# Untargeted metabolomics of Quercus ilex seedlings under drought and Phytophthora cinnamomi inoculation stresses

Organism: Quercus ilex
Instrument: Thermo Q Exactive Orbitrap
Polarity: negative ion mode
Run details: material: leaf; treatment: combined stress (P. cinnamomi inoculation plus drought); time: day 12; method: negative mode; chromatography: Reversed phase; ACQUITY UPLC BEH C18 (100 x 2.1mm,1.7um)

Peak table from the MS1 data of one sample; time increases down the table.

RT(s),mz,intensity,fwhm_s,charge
358,611.255,3.8e6,5,1
358,577.212,3.2e6,6,1
358,1019.413,2.7e6,2,-
358,572.198,2.2e6,4,1
358,131.071,2.0e6,3,-
358,627.138,1.9e6,4,1
358,577.286,1.8e6,3,-
358,173.082,1.8e6,3,-
358,645.178,1.2e6,6,1
358,539.234,1.2e6,7,1
358,629.161,1.0e6,4,-
358,574.225,9.5e5,4,-
358,613.213,9.2e5,7,-
358,463.218,6.5e5,5,-
358,635.253,6.0e5,5,-
358,561.196,6.0e5,5,-
358,469.192,5.4e5,3,-
358,639.160,5.3e5,4,-
358,461.166,4.9e5,8,-
358,665.242,4.5e5,3,-
359,629.115,3.4e6,4,1
359,641.154,3.3e6,4,1
359,587.234,1.0e6,5,1
359,393.176,9.7e5,4,-
359,423.166,8.7e5,3,-
359,743.107,8.3e5,4,-
359,373.129,8.3e5,4,-
359,461.203,7.4e5,5,-
359,674.256,7.3e5,4,-
359,547.238,6.3e5,6,-
359,497.166,6.3e5,5,-
359,112.420,5.7e5,17,-
359,491.192,5.0e5,4,-
360,137.024,2.8e6,5,-
360,697.080,9.6e5,3,-
360,959.412,9.0e5,4,-
360,635.081,8.1e5,3,-
360,621.086,8.0e5,3,-
360,525.198,6.8e5,5,-
360,633.255,4.7e5,3,-
360,391.161,3.5e6,4,-
360,713.097,3.4e6,4,1
360,459.148,2.9e6,4,-
360,372.250,2.5e6,3,-
360,547.070,1.9e6,3,1
360,567.208,1.7e6,4,-
360,501.065,8.3e5,4,-
360,585.217,8.1e5,4,-
360,597.088,7.6e5,5,1
360,183.102,6.9e5,4,-
360,549.127,6.7e5,4,-
360,431.061,6.3e5,5,-
360,673.214,5.6e5,3,-
360,531.054,5.3e5,3,-
360,635.196,5.0e5,3,-
361,207.066,2.8e6,4,-
361,361.150,2.6e6,4,1
361,165.056,1.6e6,4,-
361,589.229,1.5e6,7,1
361,440.237,1.4e6,3,-
361,147.045,1.2e6,4,-
361,525.160,9.3e5,2,-
361,553.229,5.8e5,3,-
361,403.114,5.0e5,3,-
362,597.276,3.9e6,5,1
362,603.245,3.6e6,4,1
362,579.265,1.5e6,4,1
362,469.207,1.1e6,3,-
362,435.224,7.7e5,5,-
362,455.134,7.2e5,4,-
362,581.282,6.5e5,4,-
362,649.250,6.4e5,4,-
362,471.166,6.4e5,3,-
362,626.217,6.1e5,3,-
362,535.164,5.1e5,3,-
362,551.271,4.7e5,3,-
363,533.127,2.3e6,3,1
363,419.135,2.0e6,3,1
363,499.203,1.8e6,4,1
363,347.171,1.6e6,3,-
363,445.169,1.5e6,6,-
363,583.166,1.2e6,4,-
363,393.155,8.5e5,3,-
363,477.140,6.8e5,3,-
363,403.140,6.7e5,2,-
363,567.190,5.4e5,4,-
363,459.129,5.1e5,4,-
363,441.198,4.5e5,6,-
364,130.944,3.4e6,6,-
364,473.165,1.5e6,11,-
364,473.130,7.0e5,3,-
364,503.154,6.9e5,5,-
364,525.218,4.6e5,4,-
365,591.151,3.5e6,4,1
365,131.071,2.0e6,3,-
365,173.082,1.9e6,4,-
365,423.296,1.5e6,3,-
365,447.187,1.4e6,6,1
365,331.140,9.9e5,5,-
365,503.096,8.2e5,3,-
